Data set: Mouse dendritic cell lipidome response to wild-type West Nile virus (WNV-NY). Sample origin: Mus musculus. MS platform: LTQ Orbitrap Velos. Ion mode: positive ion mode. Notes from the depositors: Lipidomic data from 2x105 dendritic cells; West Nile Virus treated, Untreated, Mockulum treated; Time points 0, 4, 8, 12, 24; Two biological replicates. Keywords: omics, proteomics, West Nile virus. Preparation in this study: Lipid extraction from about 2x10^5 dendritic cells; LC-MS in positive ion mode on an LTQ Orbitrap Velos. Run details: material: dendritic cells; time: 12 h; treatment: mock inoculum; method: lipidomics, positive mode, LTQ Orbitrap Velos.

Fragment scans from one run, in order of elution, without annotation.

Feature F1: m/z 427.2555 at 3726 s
164.973	74
178.973	664
194.973	84
247.041	946
261.054	927
263.069	92
277.090	56
279.141	53
329.111	999
343.113	42
345.229	53
347.223	67

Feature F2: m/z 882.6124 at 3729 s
184.025	999
627.676	193
826.634	48
847.783	99
864.551	49
865.812	56

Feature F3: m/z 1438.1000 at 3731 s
706.566	857
720.669	115
732.630	999
746.663	124
889.752	74
915.654	67
1379.175	51

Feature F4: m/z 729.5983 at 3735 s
184.001	999
390.303	49
391.259	50
546.501	44
588.485	59
670.534	290
711.617	176

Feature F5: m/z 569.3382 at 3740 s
238.969	53
240.986	140
254.965	59
255.002	74
256.981	88
307.070	99
321.049	61
323.065	781
325.081	161
337.080	179
339.061	170
389.149	212
405.144	999
407.159	275
419.159	76
421.140	94
471.228	121
487.223	310
489.238	159

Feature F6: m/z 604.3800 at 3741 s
159.064	52
223.051	232
241.050	269
271.267	72
279.120	999
297.158	282
335.213	371
343.225	212
353.214	230
399.136	119
429.337	53
437.203	91
493.262	491
549.338	567
575.474	100

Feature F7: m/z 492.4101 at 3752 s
228.215	196
282.236	306
447.333	999
474.455	142
475.441	40

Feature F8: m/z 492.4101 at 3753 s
228.193	199
282.269	324
437.080	41
447.331	999
474.505	113

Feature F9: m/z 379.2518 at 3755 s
191.057	51
193.073	98
209.068	49
243.125	207
259.121	446
261.136	642
275.116	57
277.131	169
311.189	634
327.184	95
329.199	999
379.252	500

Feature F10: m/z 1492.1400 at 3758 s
732.617	942
733.631	637
734.655	434
746.659	113
747.659	116
748.725	52
758.649	467
759.691	687
760.648	999
772.742	58
773.742	111
774.627	192
786.707	64
942.668	42
943.890	86
1433.193	107

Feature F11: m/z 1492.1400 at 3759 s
732.614	907
733.641	610
734.616	363
746.758	110
747.778	85
748.733	55
758.611	473
759.676	619
760.651	999
772.612	44
773.616	90
774.691	131
786.678	52
915.726	59
916.708	41
943.797	49
1433.080	135

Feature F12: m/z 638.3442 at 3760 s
283.265	47
337.025	88
338.029	49
393.089	175
394.094	99
470.125	45
525.184	115
526.188	375
581.246	127
582.251	999

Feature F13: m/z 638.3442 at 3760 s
581.362	161
582.304	999
620.790	160
621.446	242

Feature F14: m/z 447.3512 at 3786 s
85.084	237
141.103	670
149.013	89
289.065	999
307.239	332

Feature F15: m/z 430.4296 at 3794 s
98.985	999
149.046	72
184.073	52
208.955	206
210.952	122
311.297	226
342.022	75
343.022	52
359.033	78
360.033	175
361.031	87
413.083	107

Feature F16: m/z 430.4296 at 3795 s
137.107	41
165.038	40
177.030	91
178.045	46
208.955	192
210.955	92
263.133	50
311.272	450
318.957	717
319.968	135
320.905	999
332.255	52
341.120	227
342.010	875
342.983	410
359.968	48
360.747	53
367.243	69
371.282	49
373.320	42
374.338	53
385.320	46
412.670	509
413.434	384
414.243	41

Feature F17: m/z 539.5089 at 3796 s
97.102	45
135.109	45
149.047	203
150.045	65
151.044	62
167.057	80
253.268	45
254.253	107
255.253	202
256.259	69
272.280	107
281.298	74
282.054	69
282.282	525
283.051	97
283.285	999
284.054	81
284.288	385
299.063	127
299.309	308
300.065	236
300.312	640
301.062	219
301.316	179
302.062	171
310.310	71
311.315	186
312.321	114
328.343	90
329.347	47
345.978	45
349.654	46
361.030	44
417.044	56
418.038	263
483.210	161

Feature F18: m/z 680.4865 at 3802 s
184.028	73
185.053	144
188.072	70
219.201	154
264.167	66
266.306	96
283.273	147
294.921	101
309.309	74
313.124	100
336.210	68
337.305	69
350.431	82
369.337	217
381.398	91
423.458	136
433.283	293
438.465	65
452.530	69
480.218	68
506.526	95
539.553	96
582.683	118
595.420	90
596.301	70
607.455	141
621.352	880
622.575	69
624.389	999
627.313	238
635.659	75
644.714	139
645.771	265
651.439	208
662.578	865
663.627	810

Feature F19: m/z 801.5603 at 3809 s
184.075	999
185.078	103
219.176	142

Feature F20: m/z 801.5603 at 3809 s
184.136	114
203.128	81
219.128	999
414.256	63
415.355	53
560.246	48
660.572	135
728.554	71
783.894	151
784.610	213

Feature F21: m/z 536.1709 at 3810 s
149.046	492
167.057	214
221.087	91
223.066	108
239.097	80
254.251	81
281.054	468
299.065	999
308.298	82
326.969	47
341.021	66
344.980	226
359.032	171
415.041	439

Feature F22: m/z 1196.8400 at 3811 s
205.124	81
219.176	601
220.180	298
415.179	140
416.182	115
471.241	62
472.246	68
527.307	49
528.311	73
563.233	670
564.236	999
565.239	521
619.296	364
620.299	659
621.302	382
675.358	298
676.363	701
677.365	466
712.294	96
713.290	72
729.297	59
730.301	139
731.421	290
732.425	815
733.428	682
769.359	46
787.483	97
788.488	261
789.492	296
843.553	49
844.552	225
845.555	298
880.479	42
881.484	42
900.615	237
901.616	318

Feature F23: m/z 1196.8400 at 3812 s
563.262	140
564.260	219
565.232	122
619.318	137
620.309	243
621.402	113
675.404	217
676.397	450
677.453	255
728.437	70
729.330	428
730.274	812
731.343	695
732.473	697
733.455	486
784.725	144
785.549	549
786.396	999
787.356	797
788.482	151
789.482	130
840.793	120
841.704	539
842.508	879
843.401	857
844.525	128
845.577	125
896.812	71
897.783	256
898.545	499
899.477	480
900.562	137
901.624	140
953.749	72
954.580	154
955.627	155

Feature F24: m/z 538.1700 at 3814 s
149.046	611
150.045	82
151.043	148
167.057	278
169.053	61
221.086	86
223.066	102
225.062	63
239.097	92
253.266	80
254.250	191
271.277	181
281.054	340
281.298	429
282.055	172
282.282	999
283.051	402
283.285	103
299.064	764
299.309	886
300.065	376
300.312	111
301.062	904
309.329	73
310.313	153
327.340	155
343.019	74
344.979	80
346.977	160
359.032	96
360.031	73
361.029	181
415.040	137
416.041	221
417.039	856
505.111	176

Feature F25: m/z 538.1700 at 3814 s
281.237	323
282.203	123
283.064	142
299.317	68
309.370	44
504.234	54
505.152	412
519.606	58
520.346	160
521.173	999

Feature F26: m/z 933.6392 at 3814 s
113.966	86
126.003	108
469.891	111
821.455	239
825.707	100
877.514	999
880.064	111
895.260	107

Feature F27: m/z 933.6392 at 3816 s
369.253	55
518.252	65
821.471	53
877.507	999
878.509	93
915.818	59

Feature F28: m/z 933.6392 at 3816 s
518.342	41
821.521	87
877.697	999
878.594	70
915.733	69
933.645	964

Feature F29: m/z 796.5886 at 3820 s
183.993	999
655.598	735
753.530	124

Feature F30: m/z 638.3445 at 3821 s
269.250	50
283.265	51
337.027	42
393.090	98
394.092	93
525.185	91
526.188	304
581.248	100
582.251	999
